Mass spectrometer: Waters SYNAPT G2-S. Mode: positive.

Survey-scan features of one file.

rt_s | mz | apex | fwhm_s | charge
561 | 144.975 | 3.1e2 | 2 | -
561 | 293.106 | 2.4e2 | 2 | -
561 | 286.957 | 6.2e2 | 3 | -
561 | 284.960 | 5.5e2 | 3 | -
561 | 213.106 | 2.9e2 | 1 | -
561 | 101.052 | 2.9e2 | 5 | -
562 | 215.044 | 3.1e2 | 2 | -
562 | 236.165 | 2.5e2 | 4 | -
562 | 104.001 | 3.1e2 | 9 | -
562 | 157.076 | 3.0e2 | 2 | -
562 | 284.239 | 2.7e2 | 1 | -
563 | 257.170 | 6.4e2 | 5 | -
563 | 350.256 | 3.0e2 | 4 | -
563 | 302.077 | 2.5e2 | 6 | -
563 | 249.143 | 2.7e2 | 2 | -
563 | 317.251 | 2.7e2 | 4 | -
563 | 141.978 | 5.5e2 | 3 | -
563 | 263.114 | 2.4e2 | 2 | -
563 | 299.109 | 5.6e2 | 3 | -
563 | 257.135 | 3.7e2 | 2 | -
563 | 351.240 | 3.1e2 | 5 | -
564 | 317.049 | 2.5e2 | 10 | -
566 | 275.114 | 5.2e2 | 3 | -
566 | 164.072 | 3.2e2 | 3 | -
566 | 149.053 | 3.0e2 | 2 | -
566 | 197.168 | 2.6e2 | 3 | -
566 | 514.312 | 2.4e2 | 3 | -
566 | 172.163 | 4.2e2 | 2 | -
566 | 182.954 | 2.4e2 | 3 | -
568 | 285.167 | 3.2e2 | 2 | -
568 | 315.178 | 3.0e2 | 8 | -
568 | 413.276 | 2.8e2 | 4 | -
568 | 236.163 | 2.7e2 | 4 | -
568 | 315.181 | 2.6e2 | 4 | -
568 | 182.184 | 3.1e2 | 7 | -
570 | 77.031 | 3.4e2 | 6 | -
570 | 99.505 | 3.3e2 | 3 | -
570 | 141.952 | 3.1e2 | 3 | -
570 | 243.883 | 3.0e2 | 4 | -
570 | 293.108 | 2.6e2 | 7 | -
571 | 230.886 | 2.6e2 | 7 | -
571 | 221.149 | 2.4e2 | 5 | -
571 | 126.952 | 2.4e2 | 1 | -
572 | 118.058 | 6.0e2 | 6 | -
572 | 251.160 | 2.9e2 | 2 | -
572 | 216.134 | 2.7e2 | 4 | -
572 | 164.073 | 3.8e2 | 2 | -
572 | 199.175 | 6.1e2 | 3 | -
572 | 323.081 | 4.6e2 | 3 | -
572 | 233.110 | 4.6e2 | 4 | -
573 | 350.259 | 5.2e2 | 2 | -
573 | 245.132 | 4.2e2 | 3 | -
573 | 179.058 | 2.4e2 | 4 | -
573 | 141.977 | 6.0e2 | 3 | -
573 | 218.152 | 4.4e2 | 2 | -
573 | 263.118 | 3.0e2 | 5 | -
573 | 331.188 | 2.7e2 | 2 | -
573 | 371.204 | 2.5e2 | 1 | -
573 | 192.154 | 4.3e2 | 6 | -
573 | 499.318 | 2.8e2 | 2 | 2
574 | 284.236 | 3.5e2 | 7 | -
574 | 331.193 | 3.1e2 | 2 | -
574 | 236.164 | 2.6e2 | 3 | -
574 | 239.159 | 2.5e2 | 5 | -
574 | 521.331 | 3.3e2 | 3 | -
574 | 249.144 | 2.6e2 | 2 | -
574 | 104.001 | 4.9e2 | 2 | -
574 | 543.347 | 3.2e2 | 2 | -
574 | 284.293 | 2.6e2 | 8 | -
574 | 191.936 | 2.6e2 | 4 | -
574 | 299.145 | 2.9e2 | 1 | -
575 | 213.884 | 2.4e2 | 2 | -
575 | 171.143 | 3.9e2 | 8 | -
575 | 207.171 | 2.5e2 | 1 | -
575 | 219.052 | 2.5e2 | 4 | -
575 | 315.176 | 3.1e2 | 1 | -
575 | 277.081 | 2.5e2 | 2 | -
575 | 124.080 | 3.0e2 | 3 | -
575 | 269.100 | 2.7e2 | 2 | -
575 | 317.047 | 2.4e2 | 3 | -
576 | 112.949 | 3.1e2 | 2 | -
576 | 183.106 | 3.0e2 | 3 | -
576 | 241.880 | 2.6e2 | 3 | -
576 | 200.140 | 3.7e2 | 4 | -
577 | 371.206 | 5.6e2 | 6 | -
577 | 209.112 | 3.4e2 | 2 | -
577 | 397.166 | 2.7e2 | 4 | -
577 | 399.205 | 2.4e2 | 5 | -
577 | 225.107 | 2.4e2 | 2 | -
577 | 190.927 | 2.5e2 | 7 | -
577 | 91.046 | 2.4e2 | 3 | -
578 | 271.151 | 2.4e2 | 6 | -
578 | 156.885 | 4.2e2 | 2 | -
578 | 207.039 | 3.7e2 | 3 | -
578 | 257.135 | 3.2e2 | 4 | -
578 | 181.059 | 3.2e2 | 5 | -
578 | 236.165 | 3.1e2 | 2 | -
578 | 469.170 | 2.7e2 | 3 | -
578 | 453.195 | 2.6e2 | 7 | -
578 | 302.077 | 2.5e2 | 4 | -
579 | 147.111 | 2.4e2 | 2 | -
579 | 135.074 | 4.9e2 | 2 | -
580 | 201.883 | 3.0e2 | 3 | -
580 | 500.391 | 3.9e2 | 5 | -
580 | 118.058 | 4.3e2 | 2 | -
580 | 245.075 | 2.9e2 | 3 | -
580 | 275.086 | 2.6e2 | 3 | -
580 | 483.161 | 2.6e2 | 5 | -
580 | 233.074 | 4.4e2 | 4 | -
580 | 257.132 | 2.9e2 | 3 | -
580 | 290.220 | 2.9e2 | 1 | -
581 | 284.293 | 2.9e2 | 4 | -
581 | 197.123 | 2.8e2 | 3 | -
581 | 219.053 | 2.5e2 | 1 | -
582 | 175.142 | 4.8e2 | 5 | -
582 | 183.107 | 3.2e2 | 9 | -
582 | 281.100 | 3.2e2 | 2 | -
582 | 122.957 | 3.0e2 | 2 | -
582 | 163.033 | 2.8e2 | 2 | -
582 | 156.883 | 2.4e2 | 3 | -
582 | 285.289 | 4.1e2 | 3 | -
582 | 317.050 | 3.2e2 | 1 | -
582 | 236.164 | 3.2e2 | 2 | -
582 | 193.154 | 5.1e2 | 2 | -
583 | 173.075 | 5.3e2 | 3 | -
583 | 234.221 | 2.8e2 | 2 | -
583 | 104.001 | 3.5e2 | 3 | -
583 | 266.149 | 3.3e2 | 1 | -
583 | 228.191 | 2.6e2 | 6 | -
583 | 491.294 | 2.6e2 | 6 | -
583 | 174.144 | 2.4e2 | 7 | -
583 | 461.181 | 2.4e2 | 6 | -
583 | 339.180 | 4.6e2 | 1 | -
583 | 313.164 | 2.8e2 | 2 | -
583 | 207.169 | 2.8e2 | 2 | -
583 | 301.284 | 2.4e2 | 4 | -
583 | 191.935 | 2.4e2 | 2 | -
584 | 119.042 | 3.1e2 | 4 | -
584 | 218.151 | 3.1e2 | 10 | -
584 | 257.136 | 3.0e2 | 2 | -
584 | 301.197 | 2.5e2 | 3 | -
584 | 233.075 | 3.8e2 | 5 | -
584 | 91.047 | 2.7e2 | 1 | -
584 | 171.114 | 2.4e2 | 4 | -
584 | 483.167 | 2.8e2 | 5 | -
585 | 235.166 | 2.8e2 | 8 | -
585 | 157.077 | 2.5e2 | 6 | -
586 | 184.880 | 4.7e2 | 3 | -
586 | 214.912 | 4.2e2 | 4 | -
587 | 211.127 | 2.9e2 | 6 | -
587 | 124.080 | 3.3e2 | 5 | -
587 | 107.079 | 2.9e2 | 4 | -
587 | 302.078 | 2.5e2 | 8 | -
588 | 179.058 | 2.4e2 | 5 | -
588 | 229.063 | 2.4e2 | 4 | -
589 | 135.110 | 2.6e2 | 6 | -
589 | 337.210 | 3.1e2 | 5 | -
590 | 199.176 | 3.1e2 | 2 | -
590 | 293.108 | 3.0e2 | 7 | -
590 | 200.140 | 4.3e2 | 5 | -
590 | 253.138 | 4.0e2 | 3 | -
590 | 243.098 | 3.2e2 | 2 | -
590 | 425.142 | 4.2e2 | 3 | -
590 | 288.288 | 2.9e2 | 1 | -
590 | 267.155 | 2.4e2 | 5 | -
591 | 701.217 | 3.0e2 | 5 | -
591 | 251.121 | 3.0e2 | 3 | -
591 | 426.143 | 3.0e2 | 1 | -
591 | 241.881 | 3.3e2 | 2 | -
591 | 182.186 | 2.8e2 | 2 | -
591 | 449.154 | 2.6e2 | 3 | -
591 | 182.184 | 3.9e2 | 13 | -
591 | 137.957 | 3.5e2 | 10 | -
591 | 366.175 | 2.6e2 | 3 | -
591 | 425.146 | 2.5e2 | 3 | -
591 | 297.217 | 5.4e2 | 5 | -
591 | 361.180 | 2.4e2 | 2 | -
592 | 243.095 | 3.4e2 | 5 | -
592 | 409.167 | 3.4e2 | 1 | -
592 | 233.077 | 3.3e2 | 1 | -
592 | 413.271 | 4.0e2 | 6 | -
592 | 156.036 | 2.9e2 | 8 | -
592 | 262.110 | 2.9e2 | 9 | -
592 | 271.260 | 2.5e2 | 2 | -
593 | 301.072 | 6.2e2 | 2 | -
593 | 233.069 | 3.2e2 | 1 | -
593 | 313.161 | 2.7e2 | 2 | -
593 | 137.035 | 2.7e2 | 4 | -
593 | 234.216 | 2.5e2 | 4 | -
593 | 144.976 | 2.9e2 | 7 | -
593 | 159.110 | 2.5e2 | 5 | -
593 | 170.090 | 3.2e2 | 1 | -
593 | 281.101 | 3.1e2 | 1 | -
594 | 284.236 | 3.4e2 | 3 | -
594 | 209.110 | 3.0e2 | 5 | -
594 | 429.251 | 2.9e2 | 2 | -
594 | 213.106 | 2.6e2 | 9 | -
594 | 431.266 | 2.5e2 | 3 | -
594 | 469.190 | 2.5e2 | 1 | -
594 | 351.256 | 3.4e2 | 4 | -
594 | 281.170 | 3.2e2 | 4 | -
594 | 214.914 | 2.9e2 | 5 | -
595 | 119.078 | 2.8e2 | 4 | -
595 | 357.180 | 2.4e2 | 2 | -
595 | 397.168 | 4.1e2 | 6 | -
595 | 267.193 | 5.2e2 | 1 | -
595 | 381.188 | 4.0e2 | 2 | -
595 | 183.109 | 3.3e2 | 4 | -
595 | 189.159 | 3.2e2 | 4 | -
595 | 207.170 | 3.0e2 | 3 | -
595 | 122.957 | 2.9e2 | 3 | -
596 | 237.143 | 3.3e2 | 9 | -
596 | 284.293 | 3.2e2 | 8 | -
596 | 163.034 | 2.8e2 | 2 | -
596 | 135.110 | 2.6e2 | 7 | -
596 | 173.127 | 2.5e2 | 3 | -
596 | 381.192 | 6.3e2 | 3 | -
596 | 231.170 | 5.4e2 | 4 | -
596 | 200.140 | 3.5e2 | 5 | -
596 | 203.175 | 2.5e2 | 3 | -
596 | 147.110 | 2.4e2 | 7 | -
596 | 102.084 | 5.5e2 | 2 | -
597 | 156.883 | 3.8e2 | 14 | -
597 | 109.094 | 2.9e2 | 6 | -
597 | 338.345 | 2.4e2 | 5 | -
598 | 657.332 | 5.0e2 | 2 | -
598 | 295.195 | 2.6e2 | 13 | -
598 | 242.281 | 2.4e2 | 3 | -
598 | 351.259 | 3.3e2 | 1 | -
598 | 194.111 | 3.1e2 | 9 | -
598 | 271.261 | 2.7e2 | 4 | -
598 | 107.078 | 2.5e2 | 2 | -
598 | 657.323 | 2.4e2 | 2 | -
599 | 195.134 | 4.8e2 | 2 | -
599 | 149.126 | 2.6e2 | 2 | -
599 | 263.160 | 2.6e2 | 2 | -
599 | 255.155 | 2.5e2 | 5 | -
599 | 250.180 | 3.4e2 | 4 | -
599 | 673.307 | 3.1e2 | 5 | -
599 | 299.108 | 2.7e2 | 4 | -
599 | 257.133 | 2.5e2 | 12 | -
599 | 200.141 | 3.5e2 | 5 | -
599 | 209.111 | 3.1e2 | 6 | -
599 | 315.214 | 2.8e2 | 8 | -
599 | 213.105 | 2.7e2 | 6 | -
600 | 225.144 | 5.6e2 | 4 | -
600 | 192.155 | 4.0e2 | 3 | -
600 | 236.164 | 3.3e2 | 3 | -
600 | 284.295 | 3.0e2 | 7 | -
600 | 262.110 | 3.0e2 | 2 | -
600 | 287.108 | 2.4e2 | 3 | -
601 | 118.058 | 5.8e2 | 3 | -
601 | 345.203 | 3.6e2 | 7 | -
601 | 182.957 | 2.8e2 | 3 | -
601 | 213.885 | 2.7e2 | 4 | -
601 | 175.071 | 2.5e2 | 5 | -
601 | 91.047 | 2.5e2 | 4 | -
601 | 102.947 | 2.5e2 | 7 | -
603 | 269.098 | 5.7e2 | 3 | -
603 | 163.144 | 3.1e2 | 2 | -
603 | 357.174 | 3.5e2 | 11 | -
603 | 628.243 | 3.2e2 | 4 | 1
603 | 285.204 | 3.2e2 | 3 | -
603 | 606.310 | 3.2e2 | 3 | -
603 | 307.134 | 2.6e2 | 8 | -
604 | 197.123 | 2.5e2 | 5 | -
604 | 338.342 | 3.1e2 | 2 | -
605 | 291.156 | 3.6e2 | 10 | -
605 | 105.946 | 3.4e2 | 2 | -
605 | 233.072 | 3.0e2 | 4 | -
605 | 221.149 | 3.0e2 | 3 | -
605 | 115.957 | 4.6e2 | 10 | -
605 | 507.271 | 3.8e2 | 4 | -
605 | 491.292 | 3.5e2 | 5 | -
605 | 264.079 | 3.4e2 | 6 | -
605 | 297.167 | 3.0e2 | 4 | -
605 | 121.094 | 2.9e2 | 5 | -
605 | 309.205 | 2.6e2 | 2 | -
605 | 163.141 | 2.6e2 | 4 | -
605 | 413.270 | 2.6e2 | 4 | -
605 | 558.435 | 3.3e2 | 7 | -
606 | 236.165 | 3.8e2 | 4 | -
606 | 287.160 | 3.6e2 | 7 | -
608 | 209.149 | 2.7e2 | 6 | -
608 | 218.149 | 2.5e2 | 13 | -
608 | 253.138 | 3.0e2 | 3 | -
608 | 219.052 | 2.7e2 | 3 | -
608 | 281.100 | 6.0e2 | 3 | -
608 | 229.269 | 3.8e2 | 4 | -
608 | 235.166 | 3.4e2 | 4 | -
608 | 369.175 | 3.1e2 | 4 | -
608 | 151.106 | 2.9e2 | 2 | -
609 | 237.144 | 5.4e2 | 2 | -
609 | 259.128 | 3.7e2 | 4 | -
609 | 104.000 | 2.5e2 | 1 | -
609 | 124.957 | 4.8e2 | 7 | -
609 | 369.170 | 3.0e2 | 5 | -
609 | 365.210 | 2.4e2 | 2 | -
609 | 219.133 | 5.0e2 | 4 | -
609 | 199.174 | 3.2e2 | 1 | -
609 | 233.073 | 2.7e2 | 3 | -
610 | 193.154 | 3.1e2 | 5 | -
610 | 315.158 | 5.5e2 | 3 | -
611 | 395.170 | 4.4e2 | 1 | -
611 | 182.185 | 3.3e2 | 3 | -
611 | 133.094 | 3.0e2 | 14 | -
611 | 257.132 | 2.9e2 | 6 | -
611 | 115.957 | 3.0e2 | 5 | -
611 | 397.170 | 2.4e2 | 2 | -
612 | 236.163 | 3.7e2 | 3 | -
612 | 453.243 | 2.8e2 | 7 | -
612 | 437.269 | 5.4e2 | 5 | -
612 | 343.210 | 3.8e2 | 7 | -
612 | 182.956 | 2.4e2 | 7 | -
612 | 397.274 | 3.4e2 | 5 | -
612 | 233.071 | 2.7e2 | 4 | -
613 | 171.143 | 6.0e2 | 4 | -
613 | 173.091 | 2.4e2 | 7 | -
613 | 231.133 | 2.5e2 | 3 | -
614 | 374.191 | 3.6e2 | 3 | -
614 | 251.160 | 2.4e2 | 5 | -
616 | 203.102 | 3.4e2 | 5 | -
616 | 119.078 | 2.8e2 | 4 | -
616 | 352.258 | 2.8e2 | 1 | -
616 | 221.148 | 2.8e2 | 6 | -
616 | 277.177 | 2.6e2 | 6 | -
616 | 218.151 | 2.5e2 | 6 | -
616 | 182.958 | 2.5e2 | 5 | -
616 | 271.186 | 4.8e2 | 5 | -
616 | 381.182 | 3.8e2 | 1 | -
616 | 126.953 | 3.3e2 | 3 | -
616 | 281.170 | 2.9e2 | 6 | -
616 | 307.187 | 2.7e2 | 6 | -
616 | 413.270 | 5.2e2 | 1 | -
616 | 243.881 | 3.5e2 | 4 | -
616 | 393.094 | 3.0e2 | 3 | -
616 | 170.090 | 2.4e2 | 4 | -
617 | 311.146 | 4.1e2 | 5 | -
617 | 449.158 | 3.1e2 | 4 | -
617 | 244.262 | 2.6e2 | 2 | -
617 | 197.122 | 3.2e2 | 1 | -
617 | 273.091 | 3.0e2 | 2 | -
617 | 287.161 | 2.4e2 | 3 | -
618 | 281.100 | 6.3e2 | 7 | -
618 | 273.167 | 4.9e2 | 3 | -
618 | 243.080 | 4.3e2 | 4 | -
618 | 263.157 | 3.1e2 | 4 | -
618 | 365.207 | 4.9e2 | 6 | -
618 | 93.026 | 4.3e2 | 3 | -
618 | 233.075 | 3.4e2 | 4 | -
618 | 181.101 | 2.8e2 | 2 | -
619 | 367.097 | 5.0e2 | 2 | -
619 | 351.122 | 4.9e2 | 3 | -
619 | 161.090 | 4.6e2 | 4 | -
619 | 297.166 | 3.0e2 | 7 | -
619 | 267.192 | 2.7e2 | 10 | -
619 | 273.094 | 2.6e2 | 3 | -
619 | 229.101 | 2.4e2 | 4 | -
619 | 375.109 | 2.6e2 | 4 | -
619 | 295.076 | 2.6e2 | 4 | -
619 | 236.198 | 2.5e2 | 2 | -
619 | 271.148 | 2.4e2 | 4 | -
619 | 103.948 | 3.7e2 | 2 | -
619 | 299.109 | 3.2e2 | 2 | -
619 | 165.985 | 2.4e2 | 3 | -
619 | 225.146 | 3.1e2 | 2 | -
619 | 307.047 | 2.6e2 | 3 | -
620 | 213.142 | 4.3e2 | 3 | -
620 | 317.050 | 3.0e2 | 1 | -
620 | 293.109 | 2.7e2 | 2 | -
620 | 463.109 | 3.7e2 | 3 | -
620 | 284.236 | 3.1e2 | 6 | -
620 | 447.133 | 4.6e2 | 2 | -
620 | 295.188 | 2.6e2 | 2 | -
621 | 397.167 | 4.0e2 | 5 | 1
621 | 233.072 | 2.7e2 | 2 | -
621 | 179.101 | 2.7e2 | 2 | -
621 | 126.952 | 2.6e2 | 5 | -
621 | 200.140 | 4.1e2 | 3 | -
621 | 338.342 | 4.0e2 | 3 | -
621 | 285.095 | 2.9e2 | 3 | -
621 | 311.164 | 3.5e2 | 1 | -
621 | 257.133 | 2.8e2 | 1 | -
621 | 217.156 | 2.5e2 | 4 | -
621 | 255.154 | 4.6e2 | 4 | -
621 | 357.169 | 3.8e2 | 2 | -
621 | 218.154 | 2.9e2 | 11 | -
622 | 317.138 | 2.4e2 | 2 | -
622 | 117.953 | 2.8e2 | 3 | -
622 | 277.143 | 2.6e2 | 1 | -
622 | 345.207 | 2.6e2 | 3 | -
622 | 338.346 | 2.4e2 | 8 | -
622 | 182.185 | 4.7e2 | 4 | -
622 | 109.094 | 3.2e2 | 2 | -
622 | 182.956 | 2.7e2 | 1 | -
622 | 175.142 | 2.7e2 | 4 | -
622 | 102.947 | 2.5e2 | 6 | -
623 | 261.107 | 6.1e2 | 15 | -
623 | 249.181 | 6.0e2 | 6 | -
623 | 263.235 | 4.4e2 | 1 | -
